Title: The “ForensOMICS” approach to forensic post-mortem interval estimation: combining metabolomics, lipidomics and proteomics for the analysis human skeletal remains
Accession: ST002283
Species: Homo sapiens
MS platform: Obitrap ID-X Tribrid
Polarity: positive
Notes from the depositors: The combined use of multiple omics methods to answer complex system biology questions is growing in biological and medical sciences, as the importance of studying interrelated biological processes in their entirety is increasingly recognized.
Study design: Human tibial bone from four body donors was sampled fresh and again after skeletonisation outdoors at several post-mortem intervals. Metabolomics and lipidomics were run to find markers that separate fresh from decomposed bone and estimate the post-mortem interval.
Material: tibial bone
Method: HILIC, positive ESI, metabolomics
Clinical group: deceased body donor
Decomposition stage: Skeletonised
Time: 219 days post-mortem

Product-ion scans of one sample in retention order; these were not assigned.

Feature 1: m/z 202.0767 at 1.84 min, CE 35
mz	intensity
54.7039	0.04
59.6978	0.03
70.9948	0.03
109.1309	0.03
173.4607	0.32
202.0766	1.00

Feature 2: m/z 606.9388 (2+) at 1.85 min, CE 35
mz	intensity
113.0595	0.09
113.0896	0.08
114.0367	0.08
117.0903	0.09
133.0851	0.74
141.9151	0.08
173.4584	1.00
177.1111	0.27
221.1379	0.25
248.1567	0.10
260.5771	0.11
304.8323	0.11
335.9420	0.11
550.4792	0.12
598.1641	0.13
904.6913	0.13
1168.8419	0.33

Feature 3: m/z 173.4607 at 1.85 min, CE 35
mz	intensity
57.0696	0.87
59.0488	1.00
71.9263	0.68
131.8340	0.81
139.9068	0.84

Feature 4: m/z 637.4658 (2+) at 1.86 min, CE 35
mz	intensity
117.0903	0.18
133.0852	1.00
134.0885	0.22
173.4609	0.12
177.1113	0.54
178.1143	0.18
221.1374	0.15
221.6389	0.10
265.1632	0.06
341.3409	0.08
342.3433	0.08
385.3661	0.06
386.3704	0.07
495.8009	0.06
630.4571	0.12
630.9550	0.06
638.9694	0.17
639.4680	0.09
715.9968	0.06
785.4833	0.06
830.5205	0.09
919.5775	0.07
951.7265	0.06
995.7515	0.10
1039.7751	0.13
1040.7780	0.06
1083.8015	0.16
1127.8286	0.07

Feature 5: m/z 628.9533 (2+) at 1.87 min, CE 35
mz	intensity
117.0901	0.13
118.1631	0.07
122.2942	0.07
128.9662	0.07
129.1538	0.07
133.0851	0.80
134.0880	0.08
136.4472	0.08
144.6298	0.07
170.6728	0.10
173.4616	1.00
177.1114	0.36
195.0264	0.08
207.4569	0.08
221.1373	0.28
241.2151	0.36
241.6628	0.09
298.0891	0.08
341.3413	0.10
415.2526	0.60
476.8131	0.10
483.9901	0.11
507.5728	0.11
522.9576	0.11
551.2014	0.11
611.4699	0.55
612.4727	0.11
1212.8638	0.13

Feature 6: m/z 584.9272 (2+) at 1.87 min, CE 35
mz	intensity
112.3044	0.07
117.0903	0.12
121.6930	0.08
133.0852	1.00
139.2349	0.08
144.3652	0.09
149.1828	0.10
149.4884	0.10
151.9362	0.10
173.4585	1.00
177.1112	0.47
199.1241	0.17
221.1370	0.17
231.0186	0.13
257.5252	0.13
319.1543	0.12
372.2307	0.13
568.4489	0.14
902.0104	0.14
1124.8145	0.16

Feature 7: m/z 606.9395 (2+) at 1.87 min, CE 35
mz	intensity
117.0904	0.15
119.4287	0.08
121.3130	0.08
131.0697	0.11
133.0852	1.00
147.3363	0.09
147.3445	0.13
147.3556	0.22
147.3654	0.14
147.3751	0.08
149.9678	0.09
173.4601	0.24
177.1115	0.57
193.0519	0.11
199.1242	0.14
206.2350	0.09
221.1371	0.50
234.5925	0.11
235.8346	0.09
240.8531	0.11
243.1511	0.12
268.8405	0.11
309.1893	0.12
326.6326	0.10
424.1931	0.11
526.6470	0.12
618.5140	0.11
1168.8392	0.38

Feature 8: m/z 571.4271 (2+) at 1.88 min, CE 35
mz	intensity
117.0904	0.12
133.0852	1.00
173.4599	0.46
177.1114	0.60
199.1241	0.25
221.1373	0.50
229.6508	0.11
243.1507	0.10
265.1631	0.21
309.1892	0.10
341.3409	0.22
353.2157	0.14
385.3674	0.13
428.2603	0.42
436.7741	0.11
562.9139	0.29
591.3570	0.14
635.3822	0.19
652.4080	0.13
679.4083	0.17
696.4340	0.14
740.4613	0.26
767.4609	0.14
784.4877	0.19
860.6613	0.15
904.6882	0.21
948.7145	0.17
992.7425	0.12

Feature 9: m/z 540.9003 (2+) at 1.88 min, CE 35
mz	intensity
117.0903	0.11
133.0852	1.00
133.9727	0.07
157.2439	0.09
158.8524	0.08
170.7972	0.07
173.4580	0.79
177.1113	0.56
179.6495	0.08
182.8853	0.08
184.1422	0.08
199.1246	0.11
221.1371	0.18
241.2158	0.12
280.4832	0.11
327.2007	0.33
406.2478	0.11
432.1259	0.10
435.2573	0.09
485.2957	0.11
635.3826	0.14
695.6313	0.11
701.6232	0.10
706.9250	0.11
759.8676	0.10
889.5891	0.11
1036.7563	0.17
1043.3687	0.10

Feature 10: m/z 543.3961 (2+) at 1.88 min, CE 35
mz	intensity
105.0693	0.27
111.7484	0.07
113.0590	0.08
117.0634	0.08
117.0906	0.10
119.3194	0.08
131.0690	0.09
133.0851	0.61
134.0888	0.09
147.5230	0.09
164.2514	0.09
170.7743	0.10
173.4606	1.00
177.1112	0.40
184.0470	0.11
184.7724	0.11
186.7314	0.09
188.4815	0.09
194.4179	0.10
221.1379	0.15
254.5404	0.10
336.5443	0.10
577.9640	0.12
788.6503	0.12
841.3210	0.15
962.0771	0.11
967.0164	0.12
1057.9861	0.15

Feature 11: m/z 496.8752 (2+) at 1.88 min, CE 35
mz	intensity
100.4805	0.06
102.0667	0.06
104.3748	0.06
108.3010	0.06
116.7269	0.07
117.0905	0.09
124.0349	0.06
131.0693	0.09
133.0852	1.00
142.7193	0.07
147.3416	0.07
147.3508	0.11
147.3614	0.16
147.3721	0.12
147.3810	0.08
150.6970	0.08
156.2942	0.08
173.4555	0.09
173.4624	0.19
177.1114	0.53
199.1243	0.16
221.1373	0.27
236.7786	0.09
280.8180	0.09
283.1740	0.41
327.2004	0.09
369.1996	0.10
547.3286	0.17

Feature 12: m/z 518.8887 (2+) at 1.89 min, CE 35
mz	intensity
102.0670	0.05
107.1474	0.04
114.9713	0.04
115.1296	0.04
117.0903	0.10
124.0805	0.08
127.6708	0.04
131.0695	0.05
133.0852	1.00
134.0888	0.09
135.9332	0.04
144.3424	0.05
173.4569	0.38
173.4663	0.17
177.1037	0.08
177.1113	0.44
199.1245	0.12
221.1373	0.22
221.6393	0.06
222.2918	0.05
242.4529	0.05
265.1638	0.10
272.6896	0.06
456.9784	0.06
503.3039	0.24
527.8765	0.06
795.2449	0.06
993.7299	0.07

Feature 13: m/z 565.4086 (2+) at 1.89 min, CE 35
mz	intensity
106.8578	0.06
115.0180	0.05
117.0900	0.10
119.7377	0.06
123.5721	0.07
125.4302	0.06
127.3594	0.06
133.0850	0.51
147.5621	0.07
154.6831	0.07
172.1662	0.08
173.4604	1.00
177.1113	0.33
229.7436	0.08
282.2779	0.36
309.4177	0.09
310.3096	0.20
327.3342	0.09
376.7061	0.10
422.4677	0.13
548.3381	0.10
635.1088	0.11
1118.0745	0.11
1128.9397	0.11

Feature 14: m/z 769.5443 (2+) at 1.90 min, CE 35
mz	intensity
131.0695	0.07
133.0852	1.00
134.0886	0.07
175.0956	0.08
177.1113	0.42
199.1245	0.12
221.1373	0.21
229.6505	0.07
243.1502	0.08
309.1894	0.07
341.3405	0.14
353.2160	0.10
385.3677	0.14
397.2422	0.06
761.0314	0.10
761.5334	0.16
769.5437	0.27
916.5629	0.06
1048.6399	0.08
1124.8201	0.06
1136.6973	0.07
1168.8394	0.08
1169.8447	0.06
1213.8749	0.08
1256.8948	0.09
1257.9006	0.07
1301.9194	0.08
1389.9711	0.06

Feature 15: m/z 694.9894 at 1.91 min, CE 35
mz	intensity
80.1132	0.30
84.0817	0.28
87.0435	0.44
89.0593	1.00
104.0588	0.27
133.0853	0.62
172.1084	0.26
177.1112	0.35
199.8526	0.27
342.4196	0.26
353.3482	0.26
442.9488	0.30
489.6702	0.31
602.7449	0.30
636.7591	0.33
640.5994	0.28

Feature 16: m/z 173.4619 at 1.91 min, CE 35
mz	intensity
51.4914	0.06
52.7727	0.07
56.6207	0.06
57.0695	0.08
66.2631	0.07
72.4937	0.07
75.2465	0.06
81.2261	0.07
109.2066	0.08
109.2570	0.06
121.7706	0.07
129.4748	0.06
133.5093	0.07
160.4605	0.06
173.4618	1.00

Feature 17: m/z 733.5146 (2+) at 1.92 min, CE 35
mz	intensity
127.5332	0.05
133.0853	0.72
151.9035	0.06
171.1695	0.06
172.7004	0.06
173.4615	1.00
177.1112	0.31
221.1371	0.10
236.2278	0.07
403.4873	0.08
481.9719	0.09
571.6193	0.09
610.0639	0.08
858.6395	0.08
1150.3021	0.08
1184.8365	0.10
1237.5496	0.10

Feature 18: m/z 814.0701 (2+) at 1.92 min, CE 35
mz	intensity
173.4620	1.00
177.1114	0.30
191.2009	0.08
199.1247	0.11
221.1372	0.26
229.8411	0.07
232.9547	0.08
278.1356	0.08
307.1768	0.08
315.4233	0.07
341.3407	0.15
353.2158	0.07
385.3649	0.09
544.4366	0.08
759.4200	0.08
805.0551	0.09
805.5569	0.09
814.0705	0.69
828.5156	0.08
843.6403	0.10
959.2702	0.09
1066.8088	0.08
1092.6752	0.14
1257.9225	0.10
1268.9281	0.09
1434.0348	0.13
1591.9102	0.11
1622.2278	0.10

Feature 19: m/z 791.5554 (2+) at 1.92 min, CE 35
mz	intensity
133.0852	1.00
159.5223	0.16
159.7916	0.14
164.6942	0.13
173.4581	0.33
173.4654	0.16
177.1113	0.57
219.9788	0.15
221.1379	0.34
233.0555	0.15
233.6279	0.15
247.6734	0.15
266.4443	0.19
306.7465	0.18
316.3392	0.15
319.7558	0.17
341.3412	0.24
392.6273	0.16
502.4152	0.16
578.9344	0.17
617.7235	0.16
625.6442	0.16
691.8169	0.21
783.5389	0.25
829.5234	0.18
917.5677	0.19
1085.3811	0.21
1302.9250	0.20

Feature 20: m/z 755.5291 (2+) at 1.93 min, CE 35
mz	intensity
131.0695	0.06
133.0852	1.00
173.4561	0.13
173.4657	0.10
177.1113	0.48
199.1242	0.09
221.1374	0.27
221.6388	0.06
229.6505	0.06
243.1503	0.08
265.1635	0.08
309.1891	0.07
313.3087	0.17
341.7764	0.08
357.3354	0.13
397.2420	0.07
747.0159	0.09
747.5164	0.16
755.5281	0.26
960.5902	0.07
1004.6135	0.07
1141.8197	0.07
1185.8394	0.08
1228.8646	0.07
1229.8707	0.08
1272.8876	0.07
1273.8948	0.07
1317.9204	0.06

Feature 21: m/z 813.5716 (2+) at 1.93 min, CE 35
mz	intensity
173.4549	0.32
173.4644	0.66
177.1114	0.69
178.1147	0.13
221.1375	0.28
221.6390	0.11
251.6634	0.11
265.1627	0.11
283.1754	0.17
338.2232	0.10
341.3403	0.19
356.2932	0.11
356.7958	0.11
806.0583	0.31
806.5637	0.19
815.0737	1.00
815.5753	0.23
884.7218	0.10
995.3520	0.11
1006.3181	0.11
1006.6216	0.15
1050.6448	0.12
1093.6630	0.14
1125.8019	0.11
1138.6877	0.10
1269.7924	0.12
1303.9204	0.12
1346.9556	0.14

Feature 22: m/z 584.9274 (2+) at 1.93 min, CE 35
mz	intensity
117.0901	0.12
122.5853	0.04
131.0697	0.08
133.0852	1.00
155.0978	0.10
164.4846	0.05
169.6607	0.06
173.4568	0.55
173.4662	0.26
177.1113	0.57
183.9722	0.06
190.7371	0.05
199.1240	0.14
202.3140	0.05
221.1373	0.27
229.6504	0.06
265.1635	0.09
283.1736	0.08
309.1900	0.08
341.3412	0.13
696.4337	0.08
755.8525	0.07
784.4866	0.10
948.7159	0.14
1014.6232	0.08
1124.8158	0.30

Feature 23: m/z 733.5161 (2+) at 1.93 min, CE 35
mz	intensity
131.0696	0.07
133.0853	1.00
134.0884	0.14
147.3405	0.07
147.3492	0.08
147.3601	0.12
147.3689	0.09
173.4625	0.13
175.0955	0.14
177.1114	0.45
178.1153	0.12
199.1237	0.07
221.1376	0.18
222.1408	0.10
265.1627	0.10
309.1892	0.07
313.3086	0.10
357.3351	0.09
456.8095	0.08
726.0055	0.14
735.0176	0.14
829.5163	0.08
873.5385	0.09
917.5684	0.08
926.2318	0.08
1049.6556	0.08
1138.7006	0.10
1230.8713	0.09

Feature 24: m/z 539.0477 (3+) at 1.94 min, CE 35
mz	intensity
134.0889	0.15
173.4566	0.82
173.4662	0.40
175.0953	0.19
177.1113	1.00
184.2780	0.11
199.1240	0.19
210.2495	0.11
221.1373	0.91
243.1504	0.34
265.1633	0.30
309.1886	0.15
313.2182	0.11
313.3085	0.26
327.2008	0.12
357.3339	0.18
503.3036	0.12
522.5324	0.13
541.8285	0.13
664.7070	0.13
678.1083	0.13
740.4572	0.17
800.0526	0.15
872.5364	0.18
920.6863	0.16
985.3198	0.15
1246.0540	0.13
1515.6627	0.13

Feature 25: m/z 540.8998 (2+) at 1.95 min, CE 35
mz	intensity
109.3944	0.07
119.1598	0.09
123.0009	0.08
124.8188	0.09
128.3075	0.09
133.0852	1.00
142.7032	0.10
147.3486	0.13
147.3583	0.23
147.3680	0.17
147.3787	0.17
172.3986	0.10
173.4617	0.22
175.0961	0.12
177.1111	0.48
199.1245	0.19
206.8259	0.11
206.8933	0.10
221.1371	0.17
239.2523	0.12
265.1636	0.12
265.5954	0.11
406.2475	0.13
441.1338	0.13
549.7442	0.12
610.8106	0.13
614.1363	0.13
1001.2844	0.12

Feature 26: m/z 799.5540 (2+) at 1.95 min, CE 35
mz	intensity
133.0852	1.00
173.4565	0.17
173.4661	0.10
175.0957	0.12
177.1114	0.49
199.1247	0.12
207.6376	0.07
221.1375	0.29
229.6506	0.08
243.1499	0.08
309.1894	0.09
313.3092	0.18
353.2172	0.08
357.3354	0.11
397.2430	0.07
791.0385	0.09
791.5424	0.16
799.5537	0.35
987.5842	0.06
1004.6162	0.07
1136.6912	0.07
1184.8396	0.09
1228.8595	0.07
1229.8701	0.07
1272.8956	0.08
1316.9241	0.07
1317.9202	0.06
1404.9694	0.07

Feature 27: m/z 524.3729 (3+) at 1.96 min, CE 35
mz	intensity
133.0852	1.00
133.6889	0.06
136.1747	0.06
145.8731	0.07
152.2389	0.07
155.0985	0.09
155.9458	0.07
160.1242	0.07
173.4596	0.86
177.1113	0.55
199.1245	0.18
199.6259	0.11
210.1261	0.08
221.1375	0.29
245.8898	0.08
261.2583	0.07
263.3257	0.08
265.1632	0.09
279.3539	0.09
292.3484	0.07
302.6954	0.08
319.7285	0.08
379.4491	0.08
419.9572	0.08
483.7624	0.08
508.4333	0.08
1336.7253	0.09

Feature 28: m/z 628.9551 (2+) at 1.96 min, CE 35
mz	intensity
117.0904	0.08
133.0852	1.00
147.3471	0.08
147.3576	0.11
147.3692	0.06
147.3780	0.06
161.1165	0.06
173.4621	0.09
177.1111	0.54
199.1242	0.12
221.1374	0.28
239.1477	0.07
243.1499	0.11
309.1899	0.07
341.3387	0.11
353.2174	0.06
385.3671	0.14
563.3566	0.07
696.4374	0.09
740.4628	0.11
784.4828	0.09
814.5996	0.06
917.7529	0.06
967.2259	0.06
992.7341	0.06
1075.2548	0.06
1080.7960	0.06
1212.8716	0.16

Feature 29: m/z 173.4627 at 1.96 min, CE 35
mz	intensity
53.2209	0.09
54.7881	0.08
57.3614	0.09
57.5486	0.08
60.2088	0.08
69.3723	0.09
85.1061	0.09
95.4959	0.08
118.0646	0.09
158.8857	0.08
173.4609	1.00

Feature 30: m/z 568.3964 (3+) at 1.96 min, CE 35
mz	intensity
155.0980	0.14
173.4579	0.44
177.1113	1.00
199.1244	0.46
207.6376	0.10
221.1373	0.50
221.6385	0.09
229.6508	0.15
239.1479	0.10
243.1502	0.16
251.6650	0.12
265.1631	0.21
283.1736	0.19
313.3091	0.19
327.1997	0.10
341.7767	0.15
353.2159	0.16
357.3351	0.18
415.2537	0.13
459.2745	0.09
462.8790	0.11
503.3053	0.10
656.9050	0.09
746.9406	0.09
784.4894	0.11
962.2094	0.10
1070.2966	0.10
1510.9735	0.12
